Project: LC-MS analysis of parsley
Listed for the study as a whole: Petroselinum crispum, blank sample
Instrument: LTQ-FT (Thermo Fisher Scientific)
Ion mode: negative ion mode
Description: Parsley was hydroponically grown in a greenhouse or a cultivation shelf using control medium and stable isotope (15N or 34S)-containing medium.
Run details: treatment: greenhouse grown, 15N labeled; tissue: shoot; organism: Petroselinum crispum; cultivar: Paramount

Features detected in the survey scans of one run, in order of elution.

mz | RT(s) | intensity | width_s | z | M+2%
905.3015 | 4512 | 2.5e4 | 37 | 1 | 17
711.2442 | 4512 | 2.2e4 | 20 | 1 | -
563.3123 | 4523 | 8.0e4 | 27 | 1 | 6
967.4394 | 4529 | 2.4e4 | 22 | 1 | -
1023.4553 | 4529 | 1.2e4 | 26 | 1 | -
784.4484 | 4534 | 1.1e4 | 53 | 1 | 81
490.1299 | 4539 | 1.5e4 | 49 | 1 | 93
843.4342 | 4539 | 1.2e4 | 26 | 1 | 21
749.2208 | 4553 | 1.4e4 | 23 | 1 | -
811.1941 | 4553 | 1.1e4 | 23 | - | -
827.1616 | 4553 | 1.1e4 | 18 | 1 | -
687.3588 | 4557 | 3.6e4 | 71 | 1 | 10
641.3543 | 4562 | 1.4e5 | 60 | 1 | 9
705.3712 | 4562 | 1.3e4 | 60 | 1 | 13
835.4384 | 4567 | 4.1e4 | 23 | 1 | 15
447.2416 | 4572 | 2.4e4 | 23 | 1 | -
677.3764 | 4580 | 8.9e4 | 27 | 1 | 9
397.1354 | 4580 | 1.0e4 | 22 | - | -
451.2596 | 4594 | 1.1e4 | 26 | - | -
503.2907 | 4600 | 3.1e4 | 29 | 1 | -
562.3153 | 4600 | 1.1e4 | 29 | - | -
713.2599 | 4607 | 1.1e5 | 26 | 1 | 13
727.2384 | 4625 | 3.5e4 | 28 | 1 | -
505.2804 | 4641 | 1.0e5 | 34 | 1 | 6
279.1604 | 4659 | 3.5e4 | 31 | 1 | -
723.3798 | 4669 | 3.6e4 | 25 | 1 | 10
677.3744 | 4669 | 1.3e4 | 25 | - | -
883.4306 | 4674 | 1.1e4 | 69 | 1 | -
533.2966 | 4679 | 1.3e5 | 26 | 1 | 5
487.2909 | 4679 | 2.8e4 | 26 | 1 | -
279.2332 | 4701 | 7.5e4 | 25 | 1 | -
955.5570 | 4701 | 2.4e4 | 20 | 1 | -
476.2784 | 4701 | 1.9e4 | 25 | - | -
545.2621 | 4701 | 1.0e4 | 24 | - | -
439.2597 | 4714 | 1.8e4 | 25 | - | -
539.3120 | 4714 | 1.6e4 | 25 | 1 | -
625.2080 | 4719 | 1.0e4 | 20 | 1 | -
357.2073 | 4725 | 1.6e4 | 25 | 1 | -
433.2596 | 4745 | 3.0e4 | 28 | 1 | -
330.9800 | 4758 | 1.7e4 | 68 | 1 | -
